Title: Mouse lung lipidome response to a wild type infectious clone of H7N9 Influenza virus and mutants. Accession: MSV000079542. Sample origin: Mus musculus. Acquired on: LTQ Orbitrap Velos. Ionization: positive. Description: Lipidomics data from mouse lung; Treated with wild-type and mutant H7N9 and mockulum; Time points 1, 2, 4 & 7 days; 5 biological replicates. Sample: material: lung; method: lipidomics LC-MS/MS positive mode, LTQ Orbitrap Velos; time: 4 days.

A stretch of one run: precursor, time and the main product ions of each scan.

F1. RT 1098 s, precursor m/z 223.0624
strong (>30%): 206.9608
medium (5-30%): 176.9602 205.1048
weak (<5%): 95.1087 121.1239 123.1092 135.0202 149.0808 163.1417 165.1533 167.1547 181.1213 187.1399 195.2296 208.9232

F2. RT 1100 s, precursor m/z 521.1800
strong (>30%): 502.4320 503.3813
medium (5-30%): 168.9603 184.0670 185.0229 194.9553 313.2905 314.2997 418.1857 421.4886 445.4134 458.3390 461.4254 462.5089 463.3690 475.3887 476.3062 477.4272 485.2713 489.5310 504.4206 512.8995

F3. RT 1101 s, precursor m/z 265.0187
strong (>30%): 247.1722
medium (5-30%): 137.0516 149.1297 151.1326 163.1496 181.1704 195.1728 205.0450 206.0470 209.2006 219.1344 221.1441 223.1284 229.1827 237.2845 246.2207
weak (<5%): 123.1160 165.0881 177.0092 191.1941 204.1240 207.1021

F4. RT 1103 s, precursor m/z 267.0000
strong (>30%): 266.9989
medium (5-30%): 95.0855 98.9838 109.1009 116.9678 121.1011 123.0799 123.1163 169.0854 231.1723 249.1821

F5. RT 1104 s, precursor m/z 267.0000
strong (>30%): 211.0833 249.2269
medium (5-30%): 123.1481 155.0359 169.0337 192.8953 203.2449 207.1503 209.0827 221.1844 225.1434 231.2351 235.2027 239.1958 250.0752
weak (<5%): 121.0443 143.0776 179.1132 181.1094 189.1330 196.9978 248.2187

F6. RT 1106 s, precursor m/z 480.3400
strong (>30%): 339.2306 462.3120
medium (5-30%): 104.0683 180.9731 184.0608 240.0339 272.9728 273.9532 417.2344 435.2681
weak (<5%): 124.9638 126.9563 194.9615 293.0976 340.2226 419.3322 420.4698 421.3772 422.3878 444.4646 463.2531

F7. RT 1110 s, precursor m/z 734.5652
strong (>30%): 184.0000
medium (5-30%): 549.4800 699.5443 716.5437
weak (<5%): 185.0636 438.2766 478.3102 593.4910 636.5770 671.3887 673.8259 676.4822 684.5381 689.4501 690.3953 698.5149 702.4760 717.4669

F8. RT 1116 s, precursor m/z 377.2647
strong (>30%): 321.0273 377.2647
medium (5-30%): 147.0198 165.0302
weak (<5%): 95.0850 106.1206 117.0092 123.0802 123.1160 175.0146 231.0772 239.0455 241.0609 254.9805

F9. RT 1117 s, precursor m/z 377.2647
strong (>30%): 321.0017
medium (5-30%): 195.0908 321.9298 341.3971 359.2482 360.2121
weak (<5%): 99.0422 235.1352 243.2586 247.1584 251.1139 261.1561 267.2108 279.2253 285.3405 289.2388 314.3159 315.3040 317.0989 319.3388 322.9448 332.3360

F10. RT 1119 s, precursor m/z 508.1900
strong (>30%): 371.1620 445.2730 463.0504 490.3955
medium (5-30%): 149.0271 223.0740 297.1340 307.0809 367.2626 421.3629 489.4998 491.4093
weak (<5%): 123.0676 157.1034 167.1035 420.3609 427.3888 447.7858 450.4326 463.7755 472.2147 473.2812

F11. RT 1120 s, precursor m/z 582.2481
strong (>30%): 377.0902 433.1524
medium (5-30%): 244.9967 321.0280
weak (<5%): 147.0200 184.0725 481.1290 537.1913

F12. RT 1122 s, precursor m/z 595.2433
strong (>30%): 184.0722
medium (5-30%): 185.0761
weak (<5%): 96.9751 105.9026 125.0004 127.9373 195.0351 197.7739 341.7344 419.9456 454.3313 468.1690 551.7531 558.6301 574.9271

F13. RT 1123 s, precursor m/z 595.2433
strong (>30%): 184.0374 454.4416 535.2427 577.4088 586.4828
medium (5-30%): 185.0260 194.9694 364.3920 421.3454 482.3018 492.8485 496.3954 509.8939 519.4902 521.3702 534.2458 549.4664 550.5634 566.3184 576.4401 578.3281 580.0713

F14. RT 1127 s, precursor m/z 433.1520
strong (>30%): 377.0509
medium (5-30%): 244.9256 320.9663 322.8982 415.3557
weak (<5%): 127.1552 210.9049 275.1425 279.1526 289.1231 293.0305 318.9597 322.0040 335.0982 369.2789 370.2969 373.2582 377.8967 388.3339 414.3542 416.3236 424.8198

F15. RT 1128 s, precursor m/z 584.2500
strong (>30%): 377.0899 433.1520
medium (5-30%): 321.0276 435.1581
weak (<5%): 100.1118 133.0852 147.0198 244.9964 323.0329 378.0925 379.0955 434.1562 483.1265 539.1904

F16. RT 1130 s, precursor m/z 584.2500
strong (>30%): 433.1747
medium (5-30%): 434.1557 435.1972 539.2587 567.4965
weak (<5%): 371.2247 538.5293 566.3535

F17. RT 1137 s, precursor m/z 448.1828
strong (>30%): 371.0581 403.0753
medium (5-30%): 141.1369 171.0404 290.1502 385.0693 430.3210 431.2743 432.1342
weak (<5%): 100.0940 142.1234 289.0725 307.0874 308.1947 318.2382 329.1235 367.3230 372.2607 388.4442 389.3264 404.0535 429.4387

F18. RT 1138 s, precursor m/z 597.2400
strong (>30%): 509.1880 516.5618 533.4160 534.4581 536.3972 537.4262 539.1487 541.3123 551.5135 552.4494 579.4335 580.4492
medium (5-30%): 271.2882 412.2817 456.4059 497.3965 512.1196 521.3325 523.3184 561.2119 565.4455 578.5151

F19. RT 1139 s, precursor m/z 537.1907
strong (>30%): 321.0274 377.0898
medium (5-30%): 147.0198 149.0443 165.0305 173.0800 184.0721 281.0500 282.0502 299.0605 300.0611 345.9750 416.0353 481.1285 537.1898
weak (<5%): 150.0428 167.0545 221.0828 342.0159 344.9743 360.0265 419.8510

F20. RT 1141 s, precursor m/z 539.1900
strong (>30%): 321.0276 377.0899
medium (5-30%): 147.0199 149.0443 165.0301 184.0721 282.0494 283.0472 284.0493 299.0598 300.0602 301.0580 302.0587 323.0323 378.0951 379.0938 417.0323 418.0333 420.8528 479.8643 483.1268 539.1855

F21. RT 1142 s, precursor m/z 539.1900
strong (>30%): 377.0570 433.1166 483.1012 521.9565
medium (5-30%): 378.0615 379.0574 435.2231 506.0650
weak (<5%): 184.0292 184.9893 282.1158 283.0656 321.0933 421.2061 434.2571 476.4257 479.1917 480.3548 481.3338 482.2633 493.4483 520.3877

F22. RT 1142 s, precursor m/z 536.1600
strong (>30%): 149.0442 281.0499 299.0605 415.0349
medium (5-30%): 104.1067 167.0546 173.0799 184.0724 221.0833 223.0625 239.0940 341.0160 344.9747 359.0270 364.2589 503.1052
weak (<5%): 99.0437 100.1116 147.0649 326.9636 417.8561 476.8686

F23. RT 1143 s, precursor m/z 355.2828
strong (>30%): 103.0750 285.0082
medium (5-30%): 104.0783 266.9975 355.2802
weak (<5%): 91.0566 95.0853 97.1011 109.1008 119.0699 123.1152 137.0957 149.1321 163.1313 199.0717 245.2252 263.2363 268.9778 296.2911 337.2693 339.0359

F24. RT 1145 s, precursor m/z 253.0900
strong (>30%): 211.0481 235.1707
medium (5-30%): 111.1154 123.1477 151.0359 175.0607 177.0924 179.0549 193.0529 195.0318 197.1127 207.2294 217.1650 225.1859
weak (<5%): 98.9879 133.1552 139.0210 157.1953 165.0796 168.9391 181.2089 236.1088

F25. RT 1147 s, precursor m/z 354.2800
strong (>30%): 103.0402 175.0022 337.1774
medium (5-30%): 266.9761 336.2798
weak (<5%): 280.2322 294.2247 309.1851 319.2472 335.0663

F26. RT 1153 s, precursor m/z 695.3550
strong (>30%): 184.0129 510.5036 597.5382 610.4244 635.3427 637.4648 645.4684 662.5747 663.5069 676.7910 677.5103
medium (5-30%): 184.8954 531.0152 552.5842 621.4885 632.4149 636.4764 649.4247 650.4883 659.3960 660.4769 678.5612

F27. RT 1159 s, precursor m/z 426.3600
strong (>30%): 367.2661 381.2842 408.3483
medium (5-30%): 241.1075 247.2241 255.0487 265.2537 269.0215 283.1833 297.3035 311.2156 313.3278 325.2452 345.2206 363.3425 366.3420 368.3023 390.2317 409.3802
weak (<5%): 157.0482 266.2336 380.3065

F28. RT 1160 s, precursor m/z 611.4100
strong (>30%): 221.0832 285.0082 286.0081 355.0680 356.0687
medium (5-30%): 149.0442 184.0723 222.0836 239.0936 240.0949 281.0499 282.0509 299.0601 300.0610 344.9728 345.9741 400.9833 401.9819 416.0353 419.9924 426.3258
weak (<5%): 167.0547

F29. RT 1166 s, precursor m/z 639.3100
strong (>30%): 527.1837 583.2463
medium (5-30%): 393.0853 394.0883 395.0902 526.1809 582.2427 639.3074
weak (<5%): 184.0725 337.0236 338.0239 339.0256 470.1219 471.1226 525.1741 581.2545

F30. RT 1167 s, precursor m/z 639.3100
strong (>30%): 582.3502 583.2405
medium (5-30%): 581.4139
weak (<5%): 525.2221 526.2195 527.2239 584.1603

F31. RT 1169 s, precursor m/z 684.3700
strong (>30%): 149.0440 221.0833 225.0416 341.0161 355.0677 359.0268 583.2458 639.3077
medium (5-30%): 167.0541 184.0722 239.0950 281.0511 285.0079 299.0596 400.9837 418.9881 429.0880 526.1842 527.1829 582.2428
weak (<5%): 181.1309 337.0736

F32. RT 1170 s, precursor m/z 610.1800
strong (>30%): 355.0683
medium (5-30%): 149.0443 184.0722 221.0833 239.0937 281.0501 285.0085 299.0604 400.9824 415.0349
weak (<5%): 167.0546 225.0418 266.9974 344.9738 371.0975 418.9945 425.3246 489.0534

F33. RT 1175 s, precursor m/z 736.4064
strong (>30%): 184.0464 551.5181 637.4966 718.6146
medium (5-30%): 185.0558 186.0667 497.5762 595.5181 608.6097 638.5353 679.2113 700.5095 704.8884 719.2871
weak (<5%): 487.4702 524.5446 606.5038 662.6710 677.5284 692.5770 717.6942 720.5416

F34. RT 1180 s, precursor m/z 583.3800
strong (>30%): 527.1833
medium (5-30%): 219.1733 337.0225 338.0259 339.0272 393.0847 394.0881 395.0898 470.1192 471.1212 526.1808
weak (<5%): 147.1161 148.1195 163.1122 239.0457 240.0493 241.0503 296.1137 415.0568 469.1107 525.1679

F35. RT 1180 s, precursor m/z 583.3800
strong (>30%): 219.1022 527.2018
medium (5-30%): 526.2333
weak (<5%): 203.1214 219.8401 454.2886 471.1382 510.3709 525.1955 528.5065

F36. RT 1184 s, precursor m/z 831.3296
strong (>30%): 116.9677 184.0722 195.0349
medium (5-30%): 469.0996 526.1608
weak (<5%): 111.1125 134.0455 159.7978 165.9845 205.1466 233.8279 249.7552 254.9957 358.2594 367.1754 453.0794 550.2035 634.2519 692.3723

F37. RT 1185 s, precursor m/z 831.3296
strong (>30%): 194.9944
medium (5-30%): 645.6645 646.7167 812.6056 813.5726
weak (<5%): 184.1180 335.2131 613.4490 659.4304 689.6167 690.7861 732.5651 743.5847 744.5542 750.5509 768.5376 771.5751 772.5043 787.8876 795.5295 798.5616 822.1006

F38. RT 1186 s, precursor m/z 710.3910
strong (>30%): 184.0632 525.5760 637.4523 638.4572 647.5146 651.4113 652.5536 654.4114 665.3649 675.4778 692.4265 693.2969
medium (5-30%): 492.0448 524.4739 611.7057 623.3682 632.8199 636.5471 650.3390 674.6654 678.3821 680.2847

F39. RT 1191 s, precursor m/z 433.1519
strong (>30%): 335.2112 377.0999
medium (5-30%): 215.1143 271.2232 279.1057 320.9948 322.9294
weak (<5%): 159.1305 223.0612 241.2156 243.2535 244.9897 275.2682 318.9936 321.9854 336.2412 369.3243 377.9534 388.3196 414.3976 415.3493 416.3350

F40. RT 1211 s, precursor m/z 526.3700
strong (>30%): 184.0725 185.0761 470.1188
medium (5-30%): 104.1067 186.0769 199.1319 239.0458 240.0489 283.2623 337.0220 338.0256 414.0566 469.1153
weak (<5%): 124.9993 141.0695 142.0730 227.0461 228.0495 283.1083 394.0889 413.0543 508.3646

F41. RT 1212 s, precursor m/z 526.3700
strong (>30%): 184.0536 470.1716 508.4184
medium (5-30%): 185.0670 186.0673 469.1611 471.1540 481.3181 509.3951
weak (<5%): 199.0786 283.2710 341.3503 385.4634 421.4172 445.3682 463.4276 506.4620 510.1357

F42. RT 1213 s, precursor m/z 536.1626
strong (>30%): 149.0441 281.0499 299.0604 415.0347
medium (5-30%): 104.1066 167.0546 184.0724 221.0829 223.0623 239.0939 326.9644 341.0167 344.9745 359.0268
weak (<5%): 147.0650 173.0801 225.0415 297.0798 355.0672 476.8701 503.1071 518.3588

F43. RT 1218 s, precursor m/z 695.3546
strong (>30%): 184.0603 510.4872 677.5699
medium (5-30%): 509.3286 532.5612 552.3548 571.5365 597.5223 610.6938 614.5436 621.4204 622.3424 634.9424 635.5991 637.4980 639.7983 649.5477 650.6605 660.4310 676.6827 678.5685 686.4398

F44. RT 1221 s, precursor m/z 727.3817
strong (>30%): 184.0728 369.1814 613.2663 669.3275
medium (5-30%): 96.8834 167.0959 187.1473 219.1727 297.7798 338.0600 393.7984 557.2018 564.9904 574.1107 607.5673 608.3701 629.4803

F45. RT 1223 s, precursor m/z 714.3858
strong (>30%): 369.1815 613.2669 669.3293
medium (5-30%): 313.1189 557.2045
weak (<5%): 181.0254 184.0724 245.0928 283.1084 283.2622 339.1705 353.1868 383.1967 501.1402

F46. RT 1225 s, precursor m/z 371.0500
strong (>30%): 195.0351
medium (5-30%): 116.9677 268.9489 310.9957 329.0063 371.0532
weak (<5%): 106.0860 118.9833 159.0141 161.0299 184.8549 192.8964 252.9538 295.0010 353.0422

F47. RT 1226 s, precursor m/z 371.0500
strong (>30%): 259.0891 328.9745 353.1134
medium (5-30%): 129.0152 147.0415 194.9713 241.1596 294.9326 310.9796 352.2538 355.0336
weak (<5%): 106.0012 160.9671 203.1132 237.1035 253.0628 268.2600 269.0402 309.3102 325.2539 326.3334 354.0201

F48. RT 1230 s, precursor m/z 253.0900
strong (>30%): 195.0190 210.9684 235.1490
medium (5-30%): 123.0899 193.0288 197.0257 207.0776 217.1891 225.1570
weak (<5%): 109.0411 139.0849 151.1054 153.0749 163.1566 166.1036 168.9964 175.0746 179.1775 194.1244 199.1632 221.2627 236.1930

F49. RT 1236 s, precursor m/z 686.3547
strong (>30%): 184.0271 429.0690 430.1294 431.0602 546.3935 669.4997
medium (5-30%): 341.1020 343.0568 355.1211 356.2075 357.1053 432.1295 545.5399 588.4735 623.5189 626.5203 627.5042 628.4738 641.5076 667.8173 668.4947
weak (<5%): 651.5645

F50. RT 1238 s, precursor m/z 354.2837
strong (>30%): 103.0455 175.0446 337.2460
medium (5-30%): 309.1318 336.2856
weak (<5%): 119.1099 125.1199 151.1293 267.0471 294.1626 295.2486 318.3201 319.3285 335.2818

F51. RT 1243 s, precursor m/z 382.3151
strong (>30%): 103.0271 175.0136 337.2815 364.3286
medium (5-30%): 289.1818 290.3551 322.1668 338.3906 346.3159 365.3618
weak (<5%): 187.1615 221.2831 262.2444 304.3383 306.3112 308.2449 312.1187 320.3793 323.3929 347.3857 350.3037 373.6833

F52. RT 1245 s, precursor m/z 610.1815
strong (>30%): 184.0723 285.0083 355.0681
medium (5-30%): 149.0441 185.0761 221.0831 239.0936 266.9977 281.0499 299.0604 344.9745 400.9829 418.9935
weak (<5%): 124.9992 167.0545 186.0766 193.1217 225.0410 268.9768 326.9641 341.3037 415.0341

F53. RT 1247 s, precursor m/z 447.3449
strong (>30%): 141.0344 289.1229 307.1732 429.3700 431.1678
medium (5-30%): 148.9915 311.3891 384.3280 387.2082 391.1715 430.2724
weak (<5%): 167.0555 181.0515 267.1793 293.3131 312.2736 343.1128 373.2651 401.4055 402.3180 405.1594 412.3597

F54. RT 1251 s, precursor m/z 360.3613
strong (>30%): 268.2747 297.1646 315.1392 342.1648 343.1654
medium (5-30%): 100.0920 119.0586 197.1091 209.1720 240.2905 242.2914 254.9533 269.2088 279.1355 281.2046 300.0498 301.0818 303.2735 314.2349
weak (<5%): 302.1534 324.2125 325.1425

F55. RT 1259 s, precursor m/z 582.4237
strong (>30%): 524.3719 526.2036
medium (5-30%): 519.4150 525.3474 527.3117 537.4388 564.4006 565.4747
weak (<5%): 298.0595 342.1576 371.1073 397.4460 433.1711 441.4387 470.1690 484.3401 485.3530 501.4178 522.4666 523.3857 539.3393 552.3151

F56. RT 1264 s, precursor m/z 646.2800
strong (>30%): 628.3894 637.2618
medium (5-30%): 184.0291 225.9413 306.0055 505.4355 506.4329 525.1330 602.6033 627.7550 629.3577 638.0806
weak (<5%): 341.9397 346.0714 504.4019 507.4184 544.4290 569.3252 583.5742 586.4617 587.5220 593.5693

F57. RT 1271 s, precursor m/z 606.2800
strong (>30%): 322.0069 588.3621
medium (5-30%): 265.2988 364.2657 465.4185 516.2982 546.4431 548.4071 589.4903
weak (<5%): 184.1254 243.2108 250.1032 266.1560 267.2704 268.0065 294.0631 323.0817 324.1773 529.1052 532.3783 547.7505 576.3094

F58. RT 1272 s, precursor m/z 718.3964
strong (>30%): 183.9945 524.3699 533.5648 577.5718 620.5944 700.3898
medium (5-30%): 435.8781 534.6158 575.5442 622.3344 631.6355 657.5819 658.5934 659.4371 672.3206 673.5216 674.8624 680.1677 682.3669 686.5648 701.4275 702.9186

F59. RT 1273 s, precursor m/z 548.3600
strong (>30%): 341.3500 489.3267
medium (5-30%): 488.3259 530.3090 531.3312
weak (<5%): 184.1065 264.1305 282.1131 363.4008 389.4410 390.3887 407.2818 428.5113 443.3397 459.3414 461.4044 467.0326 490.3143 503.4522 520.5221 538.2739 539.4175

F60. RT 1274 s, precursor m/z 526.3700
strong (>30%): 104.1066 184.0723 185.0760 526.3743
medium (5-30%): 105.1099 186.0768 508.3635
weak (<5%): 106.1105 258.1087 343.3102 524.3603

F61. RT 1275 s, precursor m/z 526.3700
strong (>30%): 508.3755
medium (5-30%): 184.0202 185.0151 186.0020 507.4479 509.1281
weak (<5%): 506.4392

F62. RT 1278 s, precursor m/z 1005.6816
strong (>30%): 524.5130 627.5677 786.6616 787.6173 987.8643 988.6151
medium (5-30%): 369.2382 482.7121 581.2632 585.5715 618.2056 656.1544 677.3759 721.4874 750.6353 753.5508 801.4067 873.6993 940.7173 947.6458 973.7198 986.7111

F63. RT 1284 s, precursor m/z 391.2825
strong (>30%): 113.0801 148.9438 279.1346
medium (5-30%): 166.9576 261.1102 373.3156
weak (<5%): 133.0524 177.1126 195.0955 247.2302 251.0515 260.3283 277.7012 280.0193 331.0063 333.2575 346.3802 347.3151 374.2458
